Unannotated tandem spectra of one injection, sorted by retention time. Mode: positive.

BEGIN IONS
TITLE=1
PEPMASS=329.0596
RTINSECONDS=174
175.0478 6
193.1345 4
251.0314 9
253.1012 14
255.2343 9
268.2907 100
287.1685 61
297.2555 19
311.2989 22
END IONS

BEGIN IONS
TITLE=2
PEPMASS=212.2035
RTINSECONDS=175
86.0954 100
118.0327 7
120.1491 13
126.1359 12
136.1411 24
138.0979 9
166.0145 12
194.2011 10
END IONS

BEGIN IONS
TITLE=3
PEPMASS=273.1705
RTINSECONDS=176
90.1080 7
145.1658 10
184.0382 8
185.2402 11
205.0467 5
215.0243 30
227.2844 5
228.2424 6
228.8644 6
241.3066 17
255.1801 100
255.9937 27
END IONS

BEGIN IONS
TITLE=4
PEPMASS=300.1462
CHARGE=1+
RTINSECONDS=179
111.1512 5
149.1423 8
203.1888 29
211.1133 11
214.0501 9
229.9008 6
240.2066 9
282.3184 100
283.2433 74
284.2740 9
END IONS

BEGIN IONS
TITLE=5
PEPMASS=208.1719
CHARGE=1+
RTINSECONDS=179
99.9762 1
132.9753 1
184.1585 2
206.0729 1
208.1707 100
END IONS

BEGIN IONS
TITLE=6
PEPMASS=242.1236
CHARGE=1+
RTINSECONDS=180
153.9691 5
184.1865 19
200.2388 22
207.1575 25
214.2599 12
224.2026 100
225.2189 21
END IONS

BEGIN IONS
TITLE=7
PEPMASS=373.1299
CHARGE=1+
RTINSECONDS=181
131.0519 26
169.2056 13
193.1157 19
242.2267 15
244.9896 13
270.7914 14
273.1786 13
283.2169 23
304.9238 12
312.1997 67
313.3025 17
315.2177 63
318.3134 12
325.0161 31
328.3570 18
331.1929 20
337.1832 25
352.9925 16
354.3293 89
355.2275 100
358.0479 13
359.0035 26
END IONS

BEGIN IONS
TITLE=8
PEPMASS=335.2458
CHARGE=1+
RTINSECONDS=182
116.0625 4
159.1355 5
189.1510 10
191.1551 12
199.1669 21
201.1240 100
317.1877 8
END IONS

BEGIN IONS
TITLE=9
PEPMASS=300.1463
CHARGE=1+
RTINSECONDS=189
110.0711 1
122.9727 1
182.0638 1
192.1041 1
193.8269 1
224.9866 1
254.2130 6
255.2158 1
268.2648 9
269.2681 2
282.2786 1
297.2718 1
300.1461 100
END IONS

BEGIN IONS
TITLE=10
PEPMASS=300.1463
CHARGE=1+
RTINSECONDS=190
254.2396 28
255.3190 11
268.3149 100
269.3350 8
282.3296 37
283.2533 35
END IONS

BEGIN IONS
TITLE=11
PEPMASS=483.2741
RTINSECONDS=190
251.2850 11
275.1779 5
285.1815 8
319.0893 8
320.8980 7
341.1890 11
351.3468 7
358.3338 8
383.3263 8
395.2942 7
398.0682 8
400.9757 10
409.3133 6
412.9800 6
416.2572 10
423.1188 17
425.3055 100
447.3244 50
448.1926 6
452.7495 5
465.2986 19
466.3437 10
END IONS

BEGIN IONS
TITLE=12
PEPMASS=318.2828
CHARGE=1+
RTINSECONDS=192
88.0358 5
91.1091 13
113.0766 8
119.1125 7
139.1503 13
155.1969 12
173.9152 12
175.1056 9
183.1103 6
212.2343 12
213.1926 6
254.2747 21
272.1930 51
286.2821 6
299.3328 9
300.3467 100
END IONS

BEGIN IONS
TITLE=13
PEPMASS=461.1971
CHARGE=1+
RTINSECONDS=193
227.0308 13
235.0821 11
275.1097 100
379.0751 7
443.4682 9
444.3089 6
END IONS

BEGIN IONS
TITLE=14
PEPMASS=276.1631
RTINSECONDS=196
118.1538 5
144.1386 4
217.1492 7
218.1027 100
248.0960 10
258.3003 8
259.1251 20
END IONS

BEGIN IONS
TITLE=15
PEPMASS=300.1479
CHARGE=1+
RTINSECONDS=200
164.0645 7
194.0812 12
223.2266 8
240.2715 7
243.2993 5
246.2527 5
254.3124 18
268.3110 100
282.2664 48
283.2726 46
END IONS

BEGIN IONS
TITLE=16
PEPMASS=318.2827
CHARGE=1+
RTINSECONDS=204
88.0551 75
107.1138 27
119.1256 8
120.1416 49
122.0850 65
132.1070 18
165.1718 19
254.2846 28
255.0881 10
256.2779 100
260.8815 23
264.2264 46
270.2814 61
276.2195 65
282.2570 20
283.2087 42
286.1115 78
298.7464 18
301.3010 43
END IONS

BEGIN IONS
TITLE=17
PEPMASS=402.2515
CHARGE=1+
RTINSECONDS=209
99.1197 6
139.0235 4
216.9996 5
222.1431 6
235.1422 100
302.3627 10
307.1740 4
319.9948 7
320.9726 8
340.3972 14
344.3909 9
349.2941 7
358.2523 5
367.1950 18
385.2020 17
392.7598 12
END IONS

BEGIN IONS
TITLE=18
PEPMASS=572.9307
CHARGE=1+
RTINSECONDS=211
263.7957 4
317.0057 28
318.0120 6
318.9692 100
490.8993 4
515.2056 5
554.5060 5
555.3641 13
END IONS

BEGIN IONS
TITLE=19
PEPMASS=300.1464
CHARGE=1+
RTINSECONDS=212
254.2939 38
258.3037 7
268.3358 100
269.3322 18
283.3219 45
END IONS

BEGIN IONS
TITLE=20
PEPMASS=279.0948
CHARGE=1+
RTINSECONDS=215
69.0785 4
117.0592 4
133.0779 33
149.1513 8
151.1505 7
173.1702 31
191.1843 5
195.1154 100
203.9395 7
204.8900 13
217.1936 9
235.2241 7
251.2787 11
261.0698 20
END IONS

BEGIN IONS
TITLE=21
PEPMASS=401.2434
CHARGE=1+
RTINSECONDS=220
129.0649 7
135.1573 5
209.2124 26
234.1411 4
251.8512 6
253.1616 8
256.9945 5
273.2281 5
283.1756 8
286.1833 5
301.2211 13
323.2140 6
329.2040 11
340.1326 6
341.2800 14
342.3383 30
343.2223 100
345.1663 8
348.9357 7
353.3438 5
384.3404 23
390.1035 10
END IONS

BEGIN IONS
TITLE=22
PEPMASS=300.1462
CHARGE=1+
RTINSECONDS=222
129.0921 1
144.1604 1
172.8446 1
182.1620 1
183.9003 1
193.0820 1
254.2143 1
268.2646 11
269.2694 4
283.2858 1
294.1003 1
298.1646 1
300.1460 100
END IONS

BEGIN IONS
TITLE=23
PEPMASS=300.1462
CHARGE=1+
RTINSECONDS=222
76.1003 7
143.0610 7
150.1417 6
190.2197 20
196.1793 10
212.0589 10
226.2041 24
227.2855 5
237.2670 12
238.2529 9
241.2086 7
250.2604 10
254.3000 41
257.3021 12
261.2243 5
263.9885 10
265.3334 6
281.2730 49
283.3045 100
END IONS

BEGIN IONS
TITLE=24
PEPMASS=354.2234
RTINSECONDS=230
103.1357 76
129.0515 9
136.1825 11
164.1357 12
174.0393 14
202.9346 15
226.0569 28
232.2084 15
248.2286 13
265.2784 16
266.2973 16
272.1648 65
273.1898 23
276.2105 5
283.0344 5
283.7128 12
294.1693 17
297.2018 10
309.3585 15
318.0634 39
322.2986 5
336.3853 100
END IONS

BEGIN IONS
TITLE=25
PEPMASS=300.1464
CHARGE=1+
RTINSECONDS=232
106.1048 10
130.0817 7
137.1612 7
166.0887 5
212.2549 5
214.9774 14
225.2653 16
227.2622 5
236.0092 20
240.0774 5
253.2189 6
258.2344 10
258.9989 9
263.3210 14
270.0889 8
282.3354 100
END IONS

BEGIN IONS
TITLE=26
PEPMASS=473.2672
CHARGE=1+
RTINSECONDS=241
195.2049 11
217.1873 7
250.0967 8
251.2265 13
287.1743 16
288.2498 13
297.2161 23
299.1231 13
325.1983 23
355.1813 12
357.2111 40
374.3789 13
386.9535 9
391.2629 31
412.9261 37
415.2337 100
427.2500 10
432.3356 8
445.5216 9
447.1867 14
456.3675 11
457.1159 9
END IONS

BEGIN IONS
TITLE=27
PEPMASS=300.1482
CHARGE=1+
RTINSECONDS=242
100.0161 1
128.0591 1
169.9863 1
239.2209 1
268.2652 6
268.9755 1
269.2686 2
282.2816 2
300.1462 100
END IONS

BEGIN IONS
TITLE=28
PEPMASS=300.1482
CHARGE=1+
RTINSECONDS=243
213.1236 5
225.2634 5
239.0021 8
240.1207 7
247.2924 6
256.8544 9
258.3003 6
269.3358 23
282.2781 100
283.2495 26
END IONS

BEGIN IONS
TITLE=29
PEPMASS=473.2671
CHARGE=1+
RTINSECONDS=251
163.2016 58
181.0566 20
268.2989 20
315.0416 19
318.9779 21
331.0420 20
357.1131 92
375.4351 23
380.2662 23
380.8964 39
385.3705 33
388.2550 26
391.2222 82
398.4251 18
412.3259 33
415.2096 77
428.2847 19
429.3359 25
438.2299 15
450.2481 20
455.3278 16
456.2824 100
END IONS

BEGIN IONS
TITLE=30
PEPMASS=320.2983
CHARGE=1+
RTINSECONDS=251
91.1152 44
139.1695 8
183.2151 26
184.1904 16
209.9764 21
212.2703 88
213.2185 13
214.2361 32
238.2625 9
247.2678 16
252.1664 11
260.2056 18
278.9996 34
285.2080 11
292.0732 6
302.3748 100
303.2045 17
END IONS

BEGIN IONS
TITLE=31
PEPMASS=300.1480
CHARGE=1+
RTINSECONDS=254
124.9753 1
258.7190 1
268.2648 10
269.2687 3
282.2451 1
282.2794 1
300.1460 100
END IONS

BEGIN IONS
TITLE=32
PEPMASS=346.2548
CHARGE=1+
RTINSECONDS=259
91.0816 5
102.1313 9
118.1112 11
119.1177 22
200.2205 26
254.2734 17
256.3046 6
264.2038 18
285.2858 100
327.3220 64
328.3217 72
END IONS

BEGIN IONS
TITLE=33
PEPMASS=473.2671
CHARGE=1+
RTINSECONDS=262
140.0745 32
143.1008 13
281.1584 21
305.1455 18
323.1365 12
353.3312 23
361.4428 14
369.1169 18
371.3314 38
375.3283 15
386.1881 22
389.0934 26
391.0604 29
399.7003 30
401.2453 22
412.2262 36
415.2751 84
428.4386 16
429.0918 36
441.4281 23
455.5520 54
456.4794 100
END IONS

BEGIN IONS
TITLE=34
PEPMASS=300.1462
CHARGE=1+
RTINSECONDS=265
93.0176 1
195.1622 1
248.2307 1
256.1364 1
268.2640 8
269.2690 2
282.2413 1
282.2813 1
300.1457 100
END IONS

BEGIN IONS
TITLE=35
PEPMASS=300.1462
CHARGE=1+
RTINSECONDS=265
118.0885 4
200.1604 6
223.1333 5
238.1486 23
253.2492 5
255.2169 5
265.1113 26
269.2907 14
272.3229 8
281.2994 16
282.3062 73
283.2709 100
END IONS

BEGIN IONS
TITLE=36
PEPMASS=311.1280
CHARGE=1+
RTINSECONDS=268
142.9394 56
149.0606 100
282.2829 9
311.1277 53
END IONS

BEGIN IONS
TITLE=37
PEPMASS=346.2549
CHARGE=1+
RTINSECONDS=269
85.9562 5
95.0879 12
105.0853 5
108.1080 17
110.1266 9
191.2200 7
197.2267 15
214.2240 26
261.0163 13
264.2694 100
265.1841 10
284.2800 26
292.3356 13
295.2538 12
303.1985 8
305.1927 12
311.3159 12
316.3322 13
328.3975 83
329.2788 28
330.1093 10
END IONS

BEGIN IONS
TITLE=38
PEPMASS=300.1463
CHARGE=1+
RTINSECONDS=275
118.8816 1
131.0422 1
146.9622 1
151.9373 1
188.8965 1
217.7918 1
226.1211 1
239.2496 11
242.2918 1
268.2650 10
269.2680 3
274.2177 1
275.8120 1
282.2822 2
300.1461 100
END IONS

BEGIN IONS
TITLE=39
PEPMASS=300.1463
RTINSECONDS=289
95.1071 1
111.0229 1
131.9359 1
141.0807 1
157.9292 1
158.8742 1
187.0669 1
202.9115 1
209.1534 1
268.2643 6
269.2696 2
276.7838 1
282.2816 2
283.9223 1
300.1457 100
END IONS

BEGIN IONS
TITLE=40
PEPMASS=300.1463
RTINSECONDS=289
135.1784 5
238.2476 24
239.2119 11
268.2972 100
271.9164 5
282.3051 80
END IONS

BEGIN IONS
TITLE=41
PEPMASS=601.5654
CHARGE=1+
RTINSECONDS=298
240.2338 11
301.1805 100
339.4053 4
367.1851 4
371.1868 5
519.2366 13
520.0721 5
541.2936 10
555.4763 6
565.7266 7
575.3533 8
583.3701 10
584.4659 15
589.7367 9
591.9105 6
END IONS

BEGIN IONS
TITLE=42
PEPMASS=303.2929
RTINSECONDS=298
240.2337 18
241.2368 33
242.2398 100
303.2917 43
END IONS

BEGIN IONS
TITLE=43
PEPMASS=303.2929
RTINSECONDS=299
240.2917 20
241.2595 95
242.2593 100
END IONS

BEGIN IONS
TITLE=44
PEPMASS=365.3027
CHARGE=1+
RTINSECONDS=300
101.1378 5
103.0814 7
109.0328 4
133.9117 8
135.0981 10
155.1496 8
163.1408 8
193.1841 8
207.1665 6
222.9485 4
237.0263 9
249.2677 5
251.9499 8
273.1696 4
297.2845 12
303.1113 7
305.0384 26
329.3312 6
333.2958 19
347.3120 100
END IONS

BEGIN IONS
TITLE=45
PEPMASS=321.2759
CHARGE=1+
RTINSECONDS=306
100.0217 92
167.9670 91
200.1487 98
214.2249 87
225.0555 99
262.8801 97
283.9078 100
294.8914 100
END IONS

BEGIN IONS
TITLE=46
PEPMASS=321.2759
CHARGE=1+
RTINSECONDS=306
125.0388 7
129.0172 5
131.1672 4
137.0766 24
149.1352 4
154.8015 11
177.0825 9
195.1012 11
202.9832 6
212.1667 14
215.2380 30
261.0646 7
275.3346 9
303.2690 100
304.1764 14
END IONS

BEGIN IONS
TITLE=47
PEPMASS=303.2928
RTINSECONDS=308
240.2332 14
241.2370 28
242.2400 100
303.2922 42
END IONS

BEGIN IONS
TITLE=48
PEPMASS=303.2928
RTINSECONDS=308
240.2352 22
241.2325 73
242.2361 100
END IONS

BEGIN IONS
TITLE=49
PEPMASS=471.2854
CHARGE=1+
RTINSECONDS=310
115.1052 29
135.1322 17
267.3087 26
323.0624 24
325.2929 41
329.1200 19
333.2959 84
355.6596 18
357.2661 83
359.2393 11
371.6841 49
377.7747 42
381.4182 22
386.1947 23
400.3321 12
409.3452 29
411.2769 74
413.2360 100
428.0041 14
453.3551 43
454.4571 38
464.0575 36
END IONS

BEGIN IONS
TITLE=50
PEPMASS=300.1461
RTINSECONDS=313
90.0554 6
118.9636 1
140.0161 1
202.0807 1
268.2643 6
269.2682 2
282.2426 3
282.2800 1
300.1461 100
END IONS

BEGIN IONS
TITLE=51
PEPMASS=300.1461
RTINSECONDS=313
90.0975 13
199.2279 11
282.2589 100
283.2592 24
END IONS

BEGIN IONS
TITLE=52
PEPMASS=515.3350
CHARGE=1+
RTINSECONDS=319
133.0937 9
317.7292 10
321.6984 19
339.3908 15
357.2458 82
376.6621 9
377.3882 100
398.0660 12
433.0454 15
436.8747 44
441.3463 12
449.0899 15
454.8184 12
455.4221 12
457.3005 26
459.3682 19
470.9579 12
496.5690 43
497.4519 39
498.5182 31
505.7794 19
506.9531 96
END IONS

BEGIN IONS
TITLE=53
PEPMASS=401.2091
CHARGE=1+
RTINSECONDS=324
144.1613 12
179.1306 26
191.1317 17
195.1924 6
200.0955 7
235.0051 21
248.2175 13
259.1838 6
265.2184 11
270.3208 7
271.2668 16
283.1477 13
284.3520 8
300.1769 24
312.3016 14
342.3231 26
343.3094 95
365.4366 12
382.4161 41
383.4036 100
384.3728 56
392.8650 58
END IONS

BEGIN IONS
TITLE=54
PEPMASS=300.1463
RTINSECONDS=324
122.8471 1
135.0357 1
164.8270 1
231.2077 1
251.2903 1
268.2650 5
269.2686 2
282.2782 1
283.2826 1
285.0061 1
300.1460 100
END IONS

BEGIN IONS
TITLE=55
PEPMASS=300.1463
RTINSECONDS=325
99.1286 10
160.1824 5
241.2111 5
244.1969 4
265.2612 11
282.2769 100
283.3401 53
END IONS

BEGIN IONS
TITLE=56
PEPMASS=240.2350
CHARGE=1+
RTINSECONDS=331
100.0665 6
125.0739 46
133.0689 10
136.1317 24
152.1292 52
153.0994 74
155.1161 27
157.2067 6
164.1975 66
181.0758 100
199.0824 15
206.2365 55
207.2514 54
208.2607 35
222.1827 88
223.2418 52
END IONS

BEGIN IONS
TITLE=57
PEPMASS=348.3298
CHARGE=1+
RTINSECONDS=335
111.1501 8
125.0913 9
136.1523 55
137.1663 15
151.1089 7
194.1041 5
202.2570 6
211.2258 28
212.2619 54
240.2973 100
257.2840 5
262.2951 5
263.0674 11
270.7341 5
312.3478 5
313.3295 8
END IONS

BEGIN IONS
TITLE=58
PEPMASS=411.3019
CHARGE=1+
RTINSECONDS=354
163.1440 9
201.0757 12
216.2222 6
236.2250 9
279.2854 13
310.3521 7
311.7458 43
329.1223 5
348.7339 9
350.7455 14
353.3106 100
354.3089 4
369.1430 16
380.3473 14
393.4248 57
394.3404 10
402.6576 17
END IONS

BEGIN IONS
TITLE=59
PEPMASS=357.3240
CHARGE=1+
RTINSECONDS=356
135.1619 7
158.1346 6
196.2365 5
245.2807 15
247.3058 19
265.2858 100
283.3036 42
298.2219 6
299.2892 21
312.1654 8
338.6918 25
340.3712 6
END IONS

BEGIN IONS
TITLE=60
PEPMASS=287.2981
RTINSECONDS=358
177.0685 1
240.2346 1
241.2370 10
242.2401 23
287.2979 100
END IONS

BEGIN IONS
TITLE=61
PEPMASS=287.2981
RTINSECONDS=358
240.2124 20
241.2196 100
242.2255 40
END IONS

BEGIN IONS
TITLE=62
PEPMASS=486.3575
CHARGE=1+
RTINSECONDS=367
399.3027 60
468.4714 20
469.4266 100
END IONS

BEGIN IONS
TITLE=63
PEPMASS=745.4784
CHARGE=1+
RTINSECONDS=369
241.0385 10
301.0129 13
396.4633 8
436.9254 11
446.4337 8
467.2434 10
477.8355 14
479.3823 14
481.3677 13
493.0298 9
602.6107 10
609.1796 12
615.5035 8
660.2856 28
678.0992 11
685.5181 35
687.0719 100
699.7017 7
701.7456 16
707.5427 7
727.3298 42
728.5101 30
END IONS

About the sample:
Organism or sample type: Homo sapiens
Acquired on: LTQ Orbitrap Velos
Study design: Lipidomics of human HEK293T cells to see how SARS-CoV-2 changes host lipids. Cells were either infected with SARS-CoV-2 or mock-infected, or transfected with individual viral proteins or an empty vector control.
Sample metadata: time: 48 h; material: cells; strain: HEK293T; treatment: viral protein N plasmid
Data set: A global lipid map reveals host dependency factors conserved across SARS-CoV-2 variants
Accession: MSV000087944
